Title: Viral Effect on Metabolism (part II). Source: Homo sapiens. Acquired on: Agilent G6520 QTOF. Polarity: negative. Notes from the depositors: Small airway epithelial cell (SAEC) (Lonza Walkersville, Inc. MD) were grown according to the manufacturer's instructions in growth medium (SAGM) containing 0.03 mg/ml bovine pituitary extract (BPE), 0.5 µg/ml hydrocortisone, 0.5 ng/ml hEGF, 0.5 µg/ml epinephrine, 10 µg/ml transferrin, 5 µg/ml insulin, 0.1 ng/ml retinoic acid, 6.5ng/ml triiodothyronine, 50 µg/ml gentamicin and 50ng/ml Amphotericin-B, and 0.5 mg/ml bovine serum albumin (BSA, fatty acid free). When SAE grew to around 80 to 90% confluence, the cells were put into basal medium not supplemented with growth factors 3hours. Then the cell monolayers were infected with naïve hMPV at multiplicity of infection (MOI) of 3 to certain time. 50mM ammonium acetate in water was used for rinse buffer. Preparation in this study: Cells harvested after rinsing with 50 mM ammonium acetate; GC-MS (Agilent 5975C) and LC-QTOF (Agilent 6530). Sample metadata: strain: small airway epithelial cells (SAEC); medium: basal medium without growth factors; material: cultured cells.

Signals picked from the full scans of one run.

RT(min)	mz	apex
29.80	291.103	1.7e3
29.80	287.102	1.1e3
29.82	254.020	1.2e3
29.82	195.038	1.1e3
29.83	237.090	1.3e3
29.85	176.983	1.3e3
29.85	119.137	1.2e3
29.85	397.140	1.1e3
29.87	344.991	2.1e3
29.88	435.278	1.2e3
29.88	194.983	1.1e3
29.92	271.082	2.8e3
29.93	115.077	1.4e3
29.93	365.249	1.1e3
29.95	122.968	1.6e3
29.95	293.176	1.3e3
29.97	327.018	2.1e3
29.97	291.099	1.8e3
29.97	248.050	1.7e3
29.98	448.265	1.7e3
29.98	408.280	1.1e3
30.00	263.041	2.5e3
30.03	130.994	2.2e3
30.03	145.031	1.1e3
30.05	274.054	3.3e3
30.05	254.023	1.2e3
30.07	352.039	2.0e3
30.07	744.952	1.8e3
30.08	391.239	1.3e3
30.13	955.972	2.9e3
30.13	271.026	2.8e3
30.13	957.970	1.3e3
30.13	195.036	1.2e3
30.15	211.065	2.3e3
30.15	208.934	2.0e3
30.15	325.182	1.2e3
30.17	248.053	1.5e3
30.17	297.150	1.2e3
30.17	474.279	1.1e3
30.18	157.124	3.4e3
30.18	365.254	1.4e3
30.18	463.281	1.2e3
30.18	475.301	1.2e3
30.20	134.974	1.1e3
30.22	210.922	1.5e3
30.22	311.169	1.5e3
30.23	191.021	1.7e3
30.23	215.036	1.7e3
30.23	336.898	1.3e3
30.25	225.079	2.5e3
30.25	594.962	1.8e3
30.27	253.217	2.5e3
30.27	414.254	1.6e3
30.27	366.053	1.3e3
30.28	284.268	3.2e3
30.28	194.057	1.3e3
30.28	969.001	1.2e3
30.30	434.290	1.5e3
30.32	291.105	1.9e3
30.33	61.989	2.9e3
30.38	275.119	2.5e3
30.38	205.066	2.3e3
30.38	131.004	2.0e3
30.38	286.924	1.6e3
30.40	231.004	3.1e3
30.40	157.134	2.4e3
30.40	192.083	1.2e3
30.40	254.036	1.1e3
30.42	351.110	2.5e3
30.42	202.066	2.3e3
30.42	227.214	2.1e3
30.42	271.040	2.1e3
30.42	211.076	1.8e3
30.42	194.951	1.6e3
30.42	318.164	1.3e3
30.42	191.032	1.1e3
30.43	280.996	3.5e3
30.43	263.055	2.4e3
30.43	416.286	1.9e3
30.43	220.077	1.9e3
30.47	269.247	2.1e3
30.48	196.996	2.0e3
30.48	254.022	1.2e3
30.50	258.922	1.7e3
30.50	263.104	1.4e3
30.50	366.052	1.3e3
30.52	132.997	2.0e3
30.52	448.263	1.6e3
30.52	318.146	1.2e3
30.53	416.268	2.3e3
30.53	312.987	1.9e3
30.53	473.286	1.3e3
30.53	475.299	1.2e3
30.55	312.985	2.2e3
30.55	156.949	1.3e3
30.57	210.920	1.2e3
30.57	352.088	1.1e3
30.58	351.094	2.6e3
30.58	286.912	1.7e3
30.58	248.053	1.6e3
